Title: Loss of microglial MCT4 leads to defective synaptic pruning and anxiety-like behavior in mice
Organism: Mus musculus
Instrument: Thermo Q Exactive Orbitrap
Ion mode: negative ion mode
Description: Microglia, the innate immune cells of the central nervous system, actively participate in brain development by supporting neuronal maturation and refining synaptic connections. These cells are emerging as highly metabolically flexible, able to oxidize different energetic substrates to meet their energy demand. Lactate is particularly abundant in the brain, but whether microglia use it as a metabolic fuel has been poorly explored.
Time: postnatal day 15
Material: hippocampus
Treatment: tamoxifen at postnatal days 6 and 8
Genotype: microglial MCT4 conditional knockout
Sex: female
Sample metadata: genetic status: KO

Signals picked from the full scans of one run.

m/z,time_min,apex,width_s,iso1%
109.003,0.91,4.4e3,3,-
100.998,0.92,4.6e4,4,-
124.014,0.92,1.1e4,35,-
97.003,0.92,9.3e3,33,-
66.008,0.92,8.3e3,39,-
94.003,0.92,6.2e3,33,-
99.027,0.92,4.9e3,6,-
141.066,0.93,5.8e3,53,-
175.043,0.93,5.3e3,9,-
99.055,0.93,4.1e3,3,-
259.022,0.94,1.3e4,22,-
290.944,0.94,1.2e4,10,-
147.029,0.94,4.8e3,4,-
226.996,0.95,1.6e4,11,-
323.029,0.95,9.6e3,10,-
187.108,0.95,6.0e3,6,-
215.009,0.95,4.5e3,5,-
289.055,0.96,2.2e4,3,-
305.029,0.96,2.1e4,3,-
335.061,0.96,1.6e4,3,-
365.050,0.96,1.5e4,3,-
351.034,0.96,1.4e4,3,-
349.076,0.96,6.7e3,2,-
201.112,0.96,5.7e3,3,-
282.084,0.97,4.5e4,3,-
227.067,0.97,2.8e4,4,-
172.916,0.97,1.6e4,13,-
169.061,0.97,1.5e4,53,-
163.061,0.97,7.9e3,26,-
273.072,0.97,7.5e3,3,-
356.103,0.97,6.2e3,5,-
136.990,0.97,6.1e3,45,-
172.894,0.97,4.2e3,5,-
132.922,0.98,1.4e4,42,-
103.002,0.98,1.2e4,38,-
117.018,0.98,1.0e4,17,-
348.043,0.98,9.6e3,22,-
127.013,0.98,7.4e3,31,-
178.962,0.98,7.4e3,28,-
150.030,0.98,5.8e3,38,-
96.971,0.98,5.3e3,6,-
161.893,0.99,1.5e4,42,-
362.050,0.99,1.1e4,17,-
118.950,0.99,1.0e4,14,-
138.029,0.99,1.0e4,32,-
342.087,0.99,8.9e3,8,-
81.044,0.99,8.6e3,37,-
241.059,0.99,6.6e3,26,-
116.932,0.99,5.3e3,23,-
222.120,0.99,5.0e3,2,-
108.055,0.99,4.7e3,3,-
111.044,0.99,4.3e3,13,-
134.972,1.00,4.6e4,46,-
96.008,1.00,2.1e4,40,-
105.044,1.00,1.6e4,41,-
129.029,1.00,1.4e4,53,-
123.019,1.00,1.1e4,41,-
136.961,1.00,8.7e3,26,-
157.061,1.00,8.1e3,58,-
96.019,1.00,7.1e3,51,-
138.979,1.00,6.3e3,12,-
162.066,1.00,6.2e3,29,-
121.050,1.00,5.5e3,24,-
288.947,1.00,4.4e3,5,-
299.098,1.00,4.1e3,24,-
140.034,1.00,3.9e3,3,-
91.029,1.01,8.2e4,53,-
134.046,1.01,5.1e4,10,-
107.024,1.01,4.7e4,28,-
95.979,1.01,4.5e4,48,-
122.035,1.01,4.4e4,47,-
136.050,1.01,3.8e4,39,-
125.034,1.01,3.6e4,40,-
118.925,1.01,3.6e4,42,-
174.946,1.01,3.1e4,31,-
101.034,1.01,2.3e4,57,-
130.040,1.01,1.7e4,50,-
152.926,1.01,1.7e4,33,-
137.034,1.01,1.7e4,29,-
139.050,1.01,1.4e4,41,-
132.055,1.01,1.4e4,29,-
240.943,1.01,1.2e4,34,-
112.039,1.01,1.2e4,58,-
168.042,1.01,1.1e4,22,-
138.066,1.01,1.1e4,39,-
115.013,1.01,1.0e4,33,-
107.035,1.01,1.0e4,27,-
155.045,1.01,1.0e4,29,-
143.045,1.01,9.9e3,39,-
118.040,1.01,9.8e3,40,-
200.968,1.01,9.0e3,46,-
119.024,1.01,8.9e3,39,-
141.029,1.01,8.1e3,49,-
226.927,1.01,7.2e3,21,-
131.035,1.01,6.3e3,18,-
135.019,1.01,6.0e3,32,-
114.935,1.01,5.3e3,10,-
67.029,1.01,4.8e3,29,-
214.984,1.01,4.7e3,12,-
254.015,1.01,4.2e3,7,-
92.024,1.02,7.3e4,53,-
124.050,1.02,3.9e4,63,-
120.055,1.02,2.1e4,42,-
148.050,1.02,1.9e4,27,-
172.885,1.02,1.6e4,37,-
158.892,1.02,1.5e4,40,-
383.114,1.02,9.8e3,3,-
126.029,1.02,8.9e3,40,-
151.050,1.02,7.9e3,10,-
199.892,1.02,7.0e3,36,-
116.923,1.02,6.4e3,40,-
216.991,1.02,6.3e3,7,-
217.011,1.02,6.0e3,16,-
145.051,1.02,5.5e3,19,-
202.977,1.02,5.1e3,17,-
184.949,1.02,4.8e3,9,-
108.936,1.02,4.7e3,37,-
158.958,1.02,4.4e3,11,-
206.904,1.02,4.3e3,2,-
202.996,1.02,4.3e3,4,-
134.035,1.02,2.0e4,39,-
96.975,1.02,1.6e4,38,-
164.894,1.02,1.4e4,42,-
254.959,1.02,1.0e4,28,-
152.045,1.02,9.7e3,44,-
88.986,1.02,9.2e3,27,-
178.984,1.02,6.7e3,48,-
196.894,1.02,5.8e3,29,-
118.941,1.02,5.2e3,31,-
98.034,1.03,1.7e4,40,-
90.008,1.03,1.1e4,36,-
227.201,1.03,5.5e3,9,-
117.029,1.03,4.9e3,21,-
93.008,1.04,1.2e4,37,-
212.932,1.05,6.1e3,19,-
93.000,1.05,5.0e3,23,-
133.984,1.05,4.3e3,5,-
82.016,1.05,4.2e3,17,-
138.018,1.05,4.0e3,4,-
111.055,1.06,8.6e3,49,-
354.061,1.06,7.8e3,27,-
79.029,1.06,6.6e3,42,-
226.948,1.06,6.2e3,44,-
374.992,1.06,5.8e3,11,-
175.061,1.06,5.3e3,20,-
178.965,1.06,4.7e3,7,-
171.897,1.06,4.6e3,6,-
182.988,1.06,4.1e3,4,-
172.957,1.07,9.4e4,47,-
76.968,1.07,4.4e4,47,-
365.135,1.07,2.2e4,7,-
156.942,1.07,2.1e4,41,-
140.045,1.07,1.6e4,34,-
98.970,1.07,1.5e4,21,-
180.921,1.07,1.2e4,37,-
135.030,1.07,1.1e4,5,-
212.910,1.07,9.7e3,26,-
164.045,1.07,8.5e3,26,-
166.061,1.07,8.5e3,27,-
184.937,1.07,8.4e3,46,-
230.904,1.07,6.6e3,20,-
237.974,1.07,6.3e3,13,-
217.012,1.07,6.1e3,32,-
99.027,1.07,5.5e3,38,-
175.958,1.07,5.4e3,4,-
156.954,1.07,5.3e3,12,-
149.059,1.07,4.8e3,3,-
120.922,1.07,4.6e3,10,-
187.097,1.07,4.0e3,24,-
242.979,1.08,1.6e4,52,-
173.956,1.08,9.1e3,48,-
132.899,1.08,7.2e3,27,-
147.963,1.08,4.7e3,13,-
160.050,1.08,4.3e3,5,-
199.133,1.08,3.8e3,6,-
215.009,1.08,5.5e3,5,-
130.094,1.08,4.8e3,22,-
196.901,1.10,9.0e3,21,-
149.046,1.10,5.9e3,26,-
156.065,1.10,5.2e3,36,-
289.945,1.10,5.1e3,13,-
173.015,1.10,4.7e3,7,-
202.003,1.11,5.9e3,22,-
124.039,1.11,5.8e3,36,-
128.045,1.11,4.7e3,21,-
100.998,1.12,4.6e4,3,-
135.030,1.12,9.9e3,3,-
99.990,1.12,8.6e3,4,-
94.040,1.12,3.5e3,5,-
195.905,1.14,2.1e4,35,-
213.907,1.14,9.9e3,36,-
216.991,1.14,5.8e3,8,-
146.035,1.14,5.2e3,28,-
172.973,1.14,4.0e3,9,-
274.917,1.14,3.9e3,7,-
168.947,1.15,4.8e4,41,-
156.920,1.15,9.5e3,38,-
192.910,1.15,6.6e3,32,-
337.936,1.15,4.8e3,10,-
211.904,1.15,3.2e3,3,-
96.976,1.15,2.5e4,47,-
84.019,1.15,9.5e3,48,-
104.024,1.15,7.6e3,30,-
192.919,1.15,5.5e3,19,-
116.024,1.15,4.6e3,8,-
121.039,1.16,3.9e4,16,-
108.019,1.16,2.8e4,53,-
150.937,1.16,2.6e4,40,-
156.000,1.16,1.1e4,64,-
229.998,1.16,8.0e3,30,-
96.983,1.16,7.4e3,37,-
214.896,1.16,6.1e3,44,-
332.945,1.16,5.6e3,11,-
96.055,1.16,5.3e3,3,-
180.065,1.16,5.1e3,7,-
206.949,1.16,5.1e3,10,-
137.890,1.16,5.0e3,12,-
256.910,1.16,4.8e3,23,-
157.051,1.16,4.1e3,5,-
322.923,1.16,4.0e3,10,-
365.931,1.16,4.0e3,9,-
160.948,1.16,3.8e3,4,-
270.926,1.16,3.7e3,4,-
232.979,1.16,3.5e3,4,-
113.034,1.17,5.9e4,52,-
100.002,1.17,1.5e4,58,-
65.997,1.17,1.1e4,52,-
94.028,1.17,8.8e3,40,-
178.061,1.17,7.4e3,36,-
131.045,1.17,7.3e3,38,-
309.905,1.17,4.1e3,6,-
170.056,1.18,4.2e3,13,-
232.058,1.19,8.0e3,10,-
136.890,1.20,3.8e4,29,-
135.893,1.20,1.4e4,31,-
166.983,1.20,9.3e3,51,-
175.043,1.20,4.5e3,3,-
162.917,1.20,3.9e3,6,-
237.871,1.20,3.7e3,5,-
142.061,1.20,3.7e3,5,-
147.044,1.21,1.7e4,9,-
192.948,1.21,5.8e3,43,-
204.063,1.21,5.7e3,8,-
141.984,1.21,3.1e3,4,-
112.002,1.22,3.9e3,5,-
215.009,1.23,5.5e3,14,-
244.906,1.23,4.1e3,6,-
316.979,1.23,3.5e3,6,-
238.869,1.24,4.0e3,10,-
224.973,1.24,3.9e3,3,-
173.015,1.24,3.7e3,7,-
126.018,1.25,5.1e3,38,-
96.055,1.25,5.0e3,10,-
116.078,1.25,4.7e3,4,-
83.026,1.25,4.6e3,4,-
140.034,1.25,4.2e3,7,-
202.996,1.25,4.1e3,6,-
238.912,1.25,4.1e3,5,-
108.055,1.25,3.6e3,6,-
289.896,1.25,3.2e3,6,-
135.030,1.26,7.3e3,8,-
171.897,1.26,5.1e3,9,-
167.019,1.26,3.1e3,3,-
196.935,1.26,3.0e3,3,-
175.043,1.27,3.4e3,4,-
118.927,1.28,4.5e3,5,-
98.954,1.30,3.7e3,8,-
240.870,1.32,5.0e3,29,-
111.044,1.32,4.0e3,16,-
138.018,1.32,3.4e3,4,-
110.023,1.33,1.0e4,41,-
73.039,1.33,9.9e3,46,-
198.953,1.33,7.8e3,43,-
110.043,1.33,7.0e3,51,-
145.051,1.33,5.5e3,9,-
184.949,1.33,4.5e3,10,-
158.958,1.33,4.0e3,3,-
345.024,1.33,3.9e3,3,-
155.902,1.33,5.6e3,37,-
261.950,1.33,3.3e3,4,-
143.914,1.33,3.3e3,5,-
202.996,1.34,4.3e3,8,-
188.979,1.34,3.5e3,5,-
92.032,1.35,3.8e3,12,-
116.078,1.35,3.5e3,5,-
241.082,1.36,1.2e4,14,-
135.030,1.36,8.9e3,4,-
218.981,1.36,4.6e3,8,-
317.976,1.36,4.2e3,10,-
287.088,1.36,3.3e3,5,-
73.015,1.37,1.0e4,46,-
216.853,1.38,7.6e3,28,-
237.972,1.38,5.2e3,4,-
252.969,1.39,2.5e4,46,-
216.991,1.39,5.8e3,14,-
214.984,1.39,4.8e3,13,-
363.034,1.39,4.4e3,6,-
176.987,1.39,4.0e3,6,-
244.982,1.39,4.6e3,3,-
130.963,1.40,3.6e3,3,-
105.018,1.41,6.0e3,31,-
178.962,1.42,6.0e3,5,-
161.009,1.42,5.6e3,16,-
148.961,1.42,5.6e3,22,-
344.999,1.42,5.6e3,8,-
154.904,1.42,5.1e3,35,-
238.989,1.42,4.8e3,16,-
144.110,1.42,4.0e3,9,-
140.034,1.42,4.0e3,7,-
222.976,1.43,4.4e4,26,-
210.958,1.43,3.0e4,43,-
224.973,1.43,8.7e3,19,-
246.887,1.43,6.8e3,46,-
237.974,1.43,5.4e3,5,-
254.997,1.43,4.1e3,5,-
112.002,1.43,3.9e3,5,-
159.014,1.44,5.1e4,25,-
223.976,1.44,6.7e3,21,-
246.962,1.44,5.0e3,11,-
175.951,1.44,4.6e3,4,-
236.991,1.45,2.6e4,25,-
102.987,1.45,1.8e4,22,-
194.981,1.45,1.6e4,24,-
234.945,1.45,7.6e3,43,-
156.954,1.45,4.4e3,10,-
177.040,1.45,4.2e3,7,-
156.907,1.45,3.9e3,9,-
67.029,1.45,3.9e3,7,-
218.967,1.45,3.7e3,4,-
229.929,1.45,2.3e4,41,-
206.949,1.45,4.2e3,13,-
152.970,1.46,2.2e4,22,-
170.905,1.46,1.5e4,40,-
161.011,1.46,6.8e3,23,-
189.013,1.46,4.5e3,6,-
122.958,1.46,4.1e3,6,-
164.938,1.47,9.4e3,37,-
118.999,1.47,4.2e3,11,-
125.023,1.47,3.2e3,5,-
74.992,1.48,1.3e4,18,-
203.029,1.48,4.4e3,21,-
299.098,1.48,4.0e3,6,-
171.076,1.48,3.7e3,7,-
290.894,1.48,3.7e3,4,-
137.936,1.49,5.2e3,13,-
211.904,1.50,6.7e3,15,-
183.909,1.50,5.9e3,32,-
187.918,1.51,1.0e4,24,-
215.009,1.52,4.9e3,5,-
212.932,1.52,4.7e3,6,-
237.992,1.52,4.6e3,12,-
237.973,1.52,4.1e3,3,-
212.916,1.52,1.8e4,43,-
160.014,1.52,7.2e3,22,-
121.050,1.52,4.3e3,7,-
136.954,1.52,4.0e3,5,-
267.931,1.54,4.2e3,8,-
238.954,1.55,4.2e4,45,-
168.910,1.55,3.7e4,40,-
180.965,1.55,1.8e4,24,-
262.939,1.55,1.3e4,22,-
220.929,1.55,8.7e3,17,-
253.915,1.55,8.6e3,18,-
276.955,1.55,7.3e3,22,-
225.920,1.55,5.1e3,10,-
204.951,1.55,4.7e3,7,-
162.980,1.55,4.6e3,9,-
109.940,1.56,1.1e4,16,-
248.924,1.56,8.2e3,16,-
91.002,1.56,7.8e3,23,-
150.953,1.56,7.3e3,11,-
192.933,1.56,6.7e3,40,-
143.914,1.56,4.2e3,3,-
134.922,1.56,3.8e3,6,-
144.998,1.57,5.0e4,25,12
210.921,1.57,4.1e4,43,-
196.943,1.57,3.9e4,43,-
169.908,1.57,3.8e4,37,-
208.960,1.57,2.8e4,23,-
130.982,1.57,2.8e4,25,-
132.943,1.57,2.8e4,24,-
211.918,1.57,2.5e4,25,-
215.913,1.57,2.2e4,24,-
152.915,1.57,1.8e4,16,-
134.959,1.57,1.3e4,26,-
134.938,1.57,1.2e4,19,-
93.945,1.57,1.2e4,23,-
272.938,1.57,1.1e4,35,-
239.899,1.57,7.8e3,21,-
176.933,1.57,7.6e3,39,-
159.978,1.57,6.2e3,20,-
344.999,1.57,6.1e3,10,-
252.917,1.57,5.5e3,8,-
212.932,1.57,5.4e3,5,-
116.053,1.57,5.4e3,41,-
279.906,1.57,5.1e3,7,-
299.883,1.57,4.3e3,7,-
193.962,1.57,6.1e4,37,-
224.938,1.57,3.4e4,44,-
151.951,1.57,2.6e4,31,-
